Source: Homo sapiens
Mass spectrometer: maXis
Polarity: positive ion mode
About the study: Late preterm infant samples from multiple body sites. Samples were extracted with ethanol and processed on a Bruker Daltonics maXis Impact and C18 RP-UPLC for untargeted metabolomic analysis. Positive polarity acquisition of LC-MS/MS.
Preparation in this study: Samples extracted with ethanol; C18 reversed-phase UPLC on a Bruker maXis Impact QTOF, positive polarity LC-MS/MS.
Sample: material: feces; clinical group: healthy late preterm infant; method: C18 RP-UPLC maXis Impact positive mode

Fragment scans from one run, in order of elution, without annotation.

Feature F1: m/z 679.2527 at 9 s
strong (>30%): 337.1050 365.1362
medium (5-30%): 338.1084 366.1392
weak (<5%): 391.0853

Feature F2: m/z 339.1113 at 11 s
strong (>30%): 105.0334 337.1058
medium (5-30%): 149.0605 150.9858 163.0760 215.0216 283.0315
weak (<5%): 253.0139 285.0679 339.1099

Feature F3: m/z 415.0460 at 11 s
strong (>30%): 149.0600
medium (5-30%): 105.0337 150.0614 150.9828 168.9972 195.0126 230.9927 239.0002 283.0279
weak (<5%): 212.9840

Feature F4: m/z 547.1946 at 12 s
strong (>30%): 337.1051
medium (5-30%): 233.0798 338.1085

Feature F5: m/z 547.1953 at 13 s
strong (>30%): 337.1056
medium (5-30%): 233.0789 338.1080

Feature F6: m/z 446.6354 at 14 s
strong (>30%): 138.0555 261.0286 279.0396
medium (5-30%): 126.0553 158.9966 168.0653 177.0071 186.0762 204.0870 219.0194

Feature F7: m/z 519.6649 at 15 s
strong (>30%): 203.0533 337.1041
medium (5-30%): 90.9770 158.9653 172.9810 191.0384 219.0193 264.0701 279.0403 338.1061

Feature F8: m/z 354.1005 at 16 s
strong (>30%): 191.0399 200.0455 203.0542 219.0181 264.0672 279.0397
medium (5-30%): 161.0292 170.0350 177.0098 189.0076

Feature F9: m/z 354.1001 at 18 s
strong (>30%): 191.0392 200.0437 203.0520 264.0692 279.0372
medium (5-30%): 161.0233 182.0323 201.0065 209.0507 219.0183

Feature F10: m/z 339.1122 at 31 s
strong (>30%): 105.0341 163.0751 337.1048
medium (5-30%): 149.0607 179.0018 215.0285 233.0750
weak (<5%): 153.0905 197.0060

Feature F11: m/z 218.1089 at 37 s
strong (>30%): 105.0354 179.0012 197.0110 215.0226
medium (5-30%): 112.9899 149.0119 218.1094

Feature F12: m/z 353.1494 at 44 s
strong (>30%): 189.0448 191.0600 207.0532 209.0692 219.0541 237.0652
medium (5-30%): 105.0335 115.0059 151.0277 307.1437

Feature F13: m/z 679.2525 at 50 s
strong (>30%): 337.1052 365.1367
medium (5-30%): 338.1104 366.1407
weak (<5%): 367.1400

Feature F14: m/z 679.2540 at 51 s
strong (>30%): 337.1058 365.1369
medium (5-30%): 338.1113 366.1405

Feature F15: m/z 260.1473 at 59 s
strong (>30%): 171.0869 180.0918 217.0758
medium (5-30%): 118.0469 125.0966 127.0525 144.0621 162.0820 199.0647 235.0854

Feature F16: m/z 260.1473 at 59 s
strong (>30%): 171.0866 180.0923 217.0763
medium (5-30%): 118.0470 125.0973 127.0525 144.0628 162.0818 199.0651 235.0856

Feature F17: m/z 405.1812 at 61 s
strong (>30%): 199.0659 217.0753 245.0714 263.0811
medium (5-30%): 105.0335 181.0535 218.0795 227.0609 235.0857 246.0734

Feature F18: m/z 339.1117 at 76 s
strong (>30%): 105.0341 163.0771 337.1055
medium (5-30%): 149.0596 181.0837 183.0990 212.9907 215.0225 339.1142
weak (<5%): 253.0135

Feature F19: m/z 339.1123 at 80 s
strong (>30%): 105.0336 337.1062
medium (5-30%): 163.0752 339.1076
weak (<5%): 149.0602 212.9861 285.0639 337.0526

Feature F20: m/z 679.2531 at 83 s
strong (>30%): 337.1060 365.1366
medium (5-30%): 338.1093 366.1397

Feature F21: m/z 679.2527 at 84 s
strong (>30%): 337.1056 365.1375
medium (5-30%): 338.1098 366.1417

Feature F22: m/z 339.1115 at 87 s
strong (>30%): 105.0340 337.1061
medium (5-30%): 149.0607 163.0772
weak (<5%): 95.0487 150.9869 168.9969 181.0792 217.0746 230.9984

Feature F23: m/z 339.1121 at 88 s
strong (>30%): 105.0345 337.1070
medium (5-30%): 163.0760
weak (<5%): 183.1072 187.0276 212.9831 215.0280 337.0497

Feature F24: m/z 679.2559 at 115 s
strong (>30%): 337.1078 365.1385
medium (5-30%): 338.1115 366.1425

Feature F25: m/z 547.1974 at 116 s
strong (>30%): 337.1070
medium (5-30%): 233.0804 338.1103

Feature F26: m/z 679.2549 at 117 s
strong (>30%): 337.1077 365.1385
medium (5-30%): 338.1104 366.1417
weak (<5%): 367.1437

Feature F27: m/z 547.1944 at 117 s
strong (>30%): 337.1069
medium (5-30%): 233.0813 338.1091

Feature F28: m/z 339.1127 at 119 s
strong (>30%): 105.0343 337.1068
medium (5-30%): 149.0588 163.0756 339.1135
weak (<5%): 191.0191 197.0129 212.9846 215.0242 283.0304

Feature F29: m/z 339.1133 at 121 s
strong (>30%): 105.0346 163.0759 337.1071
weak (<5%): 149.0626 163.0433 197.0142 285.0641 339.1082

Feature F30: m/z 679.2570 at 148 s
strong (>30%): 337.1075 365.1389
medium (5-30%): 338.1100 366.1424
weak (<5%): 367.1440

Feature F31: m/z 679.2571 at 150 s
strong (>30%): 337.1061 365.1384
medium (5-30%): 338.1109 366.1420

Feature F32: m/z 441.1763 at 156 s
strong (>30%): 441.1754
medium (5-30%): 185.0464 204.0780 233.0827 241.1406
weak (<5%): 105.0348 149.0603 203.0548 229.0767 279.0965

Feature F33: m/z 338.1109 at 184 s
strong (>30%): 105.0342 338.1080
medium (5-30%): 95.0490 150.0584 200.0715 215.0385 217.0802 233.0742 235.0886 336.2333

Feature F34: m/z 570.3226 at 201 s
strong (>30%): 329.1292 570.3216
medium (5-30%): 249.1177 267.1571 268.1636 283.1241 301.1352 323.1491 325.1635 330.1328

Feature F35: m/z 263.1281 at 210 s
strong (>30%): 123.0815 133.1025 190.0653 208.1435 263.1258
medium (5-30%): 95.0861 145.0679 151.1144 209.1525 249.1469

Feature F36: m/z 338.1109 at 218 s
strong (>30%): 105.0351 164.0704 263.0397 267.1572 336.2134 338.1094
medium (5-30%): 170.0544 191.1086 321.2219 336.1887

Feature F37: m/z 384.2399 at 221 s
strong (>30%): 105.0347 149.0614 197.0136 215.0257 267.0566 282.0861 285.0685
medium (5-30%): 160.9929 179.0027 371.0854

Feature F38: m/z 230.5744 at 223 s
strong (>30%): 105.0349 149.0614 197.0146 215.0252
medium (5-30%): 77.0392 95.0502 106.0384 150.0647 160.9931 179.0039

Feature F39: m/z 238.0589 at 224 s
strong (>30%): 105.0344 149.0608 150.9853
medium (5-30%): 77.0405 95.0495 106.0379 132.9732 168.9965 195.0120 212.9870

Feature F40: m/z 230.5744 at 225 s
strong (>30%): 105.0349 149.0612 197.0142 215.0248
medium (5-30%): 77.0393 95.0498 106.0378 150.0649 160.9929 179.0036

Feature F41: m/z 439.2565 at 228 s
strong (>30%): 233.0806
medium (5-30%): 89.0615 105.0338 231.1006 233.1166 239.0042 283.0297 437.2559
weak (<5%): 149.0611 247.0873

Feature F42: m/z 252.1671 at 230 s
strong (>30%): 95.0499 105.0369 105.0716 121.0291 133.1028 149.0629 150.0671 215.0232 217.0756 252.1691

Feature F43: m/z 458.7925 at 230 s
strong (>30%): 233.0798 251.1639
medium (5-30%): 89.0605 102.0683 133.0867 177.1134 249.1475 252.1664
weak (<5%): 149.0612 233.1167

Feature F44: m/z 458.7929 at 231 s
strong (>30%): 233.0801 249.1486 251.1641
medium (5-30%): 89.0605 105.0341 133.0873 177.1158 234.0827 252.1636 285.0694

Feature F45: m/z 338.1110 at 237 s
strong (>30%): 105.0349 149.0628 179.0034 197.0140 215.0238 336.1925 338.1129
medium (5-30%): 95.0857 107.0484 267.0585

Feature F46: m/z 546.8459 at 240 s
strong (>30%): 337.1079
medium (5-30%): 89.0603 133.0874 177.1144 233.0809 338.1109

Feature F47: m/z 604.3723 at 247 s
strong (>30%): 89.0618 133.0871 337.1081 365.1376
medium (5-30%): 102.0677 155.1011 177.1129 289.1107 291.1586 293.1754

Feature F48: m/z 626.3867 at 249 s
strong (>30%): 623.0375
medium (5-30%): 133.0878 541.0123 624.0391
weak (<5%): 89.0615 622.0369

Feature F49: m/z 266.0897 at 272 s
strong (>30%): 105.0343 150.9852 168.9962 209.0273
medium (5-30%): 130.9801 148.9915 163.0781 191.0163 212.9861 253.0171

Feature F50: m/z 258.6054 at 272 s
strong (>30%): 105.0344 163.0768 197.0140 215.0248
medium (5-30%): 95.0501 106.0375 160.9928 179.0033 216.0292
weak (<5%): 164.0803

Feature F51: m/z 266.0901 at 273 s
strong (>30%): 105.0344 150.9854 168.9963 209.0277
medium (5-30%): 95.0499 148.9908 163.0772 191.0172 212.9867 253.0181

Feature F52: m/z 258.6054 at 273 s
strong (>30%): 105.0345 163.0768 197.0139 215.0248
medium (5-30%): 95.0499 106.0379 160.9926 179.0033
weak (<5%): 211.0299 216.0281

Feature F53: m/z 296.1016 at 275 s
strong (>30%): 105.0344 149.0611 163.0766 179.0042 197.0133 215.0255
medium (5-30%): 93.0691 125.0611 145.1031 160.9944

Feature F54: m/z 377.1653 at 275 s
strong (>30%): 105.0342 197.0141 215.0244 258.1035 295.0876
medium (5-30%): 179.0033 191.0613 197.0845 209.0708 313.0983

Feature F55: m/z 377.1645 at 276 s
strong (>30%): 197.0137 215.0244 258.1037 295.0874
medium (5-30%): 105.0346 179.0029 197.0847 206.0897 209.0705 313.0980

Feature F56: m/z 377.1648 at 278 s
strong (>30%): 197.0135 215.0244 258.1037 295.0874
medium (5-30%): 105.0343 179.0028 197.0849 206.0900 209.0700 313.0981

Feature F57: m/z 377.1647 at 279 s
strong (>30%): 105.0341 197.0137 215.0245 258.1036 295.0872
medium (5-30%): 160.9917 179.0029 191.0610 197.0846 313.0980

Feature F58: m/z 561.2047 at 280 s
strong (>30%): 295.0869 313.0980 323.0818 341.0934
medium (5-30%): 179.0032 197.0138 215.0258 261.1113 324.0867 342.0966

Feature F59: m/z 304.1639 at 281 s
strong (>30%): 105.0342 179.0033 197.0131 215.0239 247.0875 269.1071 287.1170
medium (5-30%): 165.1285 229.0772 231.0900

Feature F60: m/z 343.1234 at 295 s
strong (>30%): 105.0337 156.0815 157.0879 163.0762 343.1227
medium (5-30%): 123.0797 154.0654 188.0708 204.0450 277.1453

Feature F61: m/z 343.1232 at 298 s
strong (>30%): 105.0338 156.0811 157.0876 163.0757 343.1233
medium (5-30%): 123.0778 154.0659 155.0732 204.0446 277.1453

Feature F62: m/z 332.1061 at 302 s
strong (>30%): 149.0600
medium (5-30%): 105.0338 140.0146 150.0641 177.0292

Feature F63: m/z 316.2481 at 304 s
strong (>30%): 105.0335 149.0600
medium (5-30%): 150.0631

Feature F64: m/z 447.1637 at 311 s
strong (>30%): 149.0596
medium (5-30%): 105.0331 133.0647 149.0239 150.0632 163.0748 212.2012 229.0683 327.1404 445.2477

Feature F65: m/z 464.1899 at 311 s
strong (>30%): 149.0597
medium (5-30%): 105.0327 147.1180 149.0225 150.0621 215.0215 245.0786 261.1070 461.2476
weak (<5%): 163.0766

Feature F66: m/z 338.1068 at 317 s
strong (>30%): 105.0328 149.0591 150.9837 209.0243 212.9837 215.0233 253.0144 335.2190 336.2213 338.1051

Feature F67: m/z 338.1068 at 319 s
strong (>30%): 85.0282 105.0323 149.0605 253.0138 336.2213 338.1088
medium (5-30%): 121.1012 151.1125 215.0226 335.2183

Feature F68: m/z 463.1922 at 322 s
strong (>30%): 463.1922
medium (5-30%): 347.1091
weak (<5%): 133.1014 149.0601 233.0784 348.1130 349.1158 461.2163 461.2486 461.2862

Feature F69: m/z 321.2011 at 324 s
strong (>30%): 321.2018
medium (5-30%): 105.0323 215.0234 221.0793 319.1880 319.2464
weak (<5%): 105.0701 136.9988 167.0805 197.0131

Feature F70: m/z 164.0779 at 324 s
strong (>30%): 95.0488 105.0343
medium (5-30%): 77.0391 106.0372
weak (<5%): 96.0504

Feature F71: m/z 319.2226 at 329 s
strong (>30%): 219.1740 319.2194
medium (5-30%): 93.0698 105.0343 149.0585 150.0643 151.0639 203.1436 215.0220 220.1763

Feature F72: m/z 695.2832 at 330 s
strong (>30%): 635.2620 695.2834
medium (5-30%): 253.1560 515.2237 575.2438 576.2411 636.2654
weak (<5%): 254.1600 383.1539 395.1815

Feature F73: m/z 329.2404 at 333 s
strong (>30%): 105.0325 130.0490 149.0587
medium (5-30%): 81.0696 84.0439 95.0850 109.0967 147.0761 200.1981 265.2135

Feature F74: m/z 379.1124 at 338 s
strong (>30%): 379.1127
medium (5-30%): 99.0804 105.0343 107.0845 109.0998 119.0838 133.1023 136.0497 149.0601 377.2249

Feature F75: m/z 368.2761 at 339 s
strong (>30%): 85.0277 368.2753
medium (5-30%): 81.0694 95.0855 109.1006 133.0995 144.1003 189.1645 207.1725 366.1371

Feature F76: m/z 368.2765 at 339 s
strong (>30%): 85.0275 368.2754
medium (5-30%): 93.0694 95.0850 105.0327 109.1005 135.0212 144.1011 189.1630 366.1361

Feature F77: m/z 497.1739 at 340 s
strong (>30%): 497.1736
medium (5-30%): 233.0765 381.0919
weak (<5%): 149.0596 157.0822 234.0793 261.1075 283.1724 305.0964 382.0953

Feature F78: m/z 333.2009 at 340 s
strong (>30%): 105.0333 149.0588
medium (5-30%): 150.0622 333.1987

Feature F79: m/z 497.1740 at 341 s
strong (>30%): 233.0769 381.0916 497.1737
medium (5-30%): 382.0938
weak (<5%): 149.0583 157.0828 234.0800 261.1075 277.0660 305.0969

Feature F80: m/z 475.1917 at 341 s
strong (>30%): 149.0589
medium (5-30%): 105.0324 149.0217 150.0617 163.0743 473.3087
weak (<5%): 257.0974 355.1619 361.1222

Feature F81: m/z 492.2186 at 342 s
strong (>30%): 149.0585 233.0761 381.0920
medium (5-30%): 105.0322 150.0619 163.0743 193.0854 277.0643
weak (<5%): 149.0238 193.0484

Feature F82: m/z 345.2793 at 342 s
strong (>30%): 85.0275 105.0326 163.0744
medium (5-30%): 133.0278 144.1014 149.0581 183.1730 285.2040 345.2818
weak (<5%): 177.0543

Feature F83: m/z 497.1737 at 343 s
strong (>30%): 497.1732
medium (5-30%): 129.0511 233.0764 277.0668 381.0909
weak (<5%): 234.0811 261.1080 278.0699 375.1355 382.0947

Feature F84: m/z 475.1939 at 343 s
strong (>30%): 105.0326 149.0589 163.0745
medium (5-30%): 149.0218 150.0611 161.0349 257.0983 355.1673 361.1204 415.1851

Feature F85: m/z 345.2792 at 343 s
strong (>30%): 85.0282 105.0327 163.0740
medium (5-30%): 106.0354 133.0275 144.0992 149.0584 164.0768 177.0529 285.2047

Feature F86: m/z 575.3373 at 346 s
strong (>30%): 227.1262 261.1071 337.1009
medium (5-30%): 125.0944 189.1112 245.1344 262.1123 338.1059 365.1328 387.2324

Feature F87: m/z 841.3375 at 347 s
strong (>30%): 781.3160 841.3376
medium (5-30%): 119.0839 135.0792 281.1377 339.1951 415.2068 721.2950 722.3047 782.3214

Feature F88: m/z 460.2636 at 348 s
strong (>30%): 119.0845 135.0795
medium (5-30%): 107.0851 120.0878 129.0527 136.0834 281.1391 457.3083
weak (<5%): 91.0533 147.0637

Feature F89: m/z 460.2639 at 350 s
strong (>30%): 119.0841 135.0794 457.3079
medium (5-30%): 105.0306 107.0842 120.0879 149.0576 215.0223 281.1365 458.3051

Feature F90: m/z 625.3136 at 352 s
strong (>30%): 622.0212
medium (5-30%): 539.9989 623.0246
weak (<5%): 477.9834 558.0098

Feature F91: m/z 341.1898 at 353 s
strong (>30%): 105.0324 163.0735 341.1909
medium (5-30%): 106.0351 149.0571 164.0779 269.1281
weak (<5%): 93.0688 150.9839 238.9987

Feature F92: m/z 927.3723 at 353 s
strong (>30%): 927.3715
medium (5-30%): 807.3368 867.3525 868.3528
weak (<5%): 365.2089 425.2301 687.2908 747.3152 808.3354 869.3514

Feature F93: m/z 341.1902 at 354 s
strong (>30%): 105.0321 163.0732 341.1904
medium (5-30%): 106.0368 149.0576 150.9829 164.0760 269.1347 285.1284
weak (<5%): 109.1002

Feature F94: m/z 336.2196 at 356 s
strong (>30%): 81.0700 105.0310 149.0579 276.2306 294.2406 336.2206
medium (5-30%): 133.0986 145.0848 150.0575 197.0110

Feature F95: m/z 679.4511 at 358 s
strong (>30%): 337.1011 365.1325 679.4513
medium (5-30%): 338.1039 363.1164 366.1355 367.1491 677.4324
weak (<5%): 335.2148 367.2044

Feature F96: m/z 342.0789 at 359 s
strong (>30%): 105.0326 149.0583 283.0231
medium (5-30%): 150.0613 150.9823 168.9930 195.0079 212.9823 238.9979 265.0126

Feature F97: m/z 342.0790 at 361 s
strong (>30%): 105.0326 149.0583
medium (5-30%): 95.0482 106.0364 150.9827 168.9930 195.0084 212.9825 238.9977 283.0236

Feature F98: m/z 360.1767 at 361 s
strong (>30%): 105.0325 149.0577
medium (5-30%): 121.0270 150.0627 163.0740 179.0701 201.1472
weak (<5%): 107.0874 109.0996 159.1157

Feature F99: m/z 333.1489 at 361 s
strong (>30%): 149.0583
medium (5-30%): 105.0325 150.0617
weak (<5%): 215.0205

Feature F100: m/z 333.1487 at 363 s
strong (>30%): 149.0582
medium (5-30%): 105.0324 150.0616
weak (<5%): 215.0203
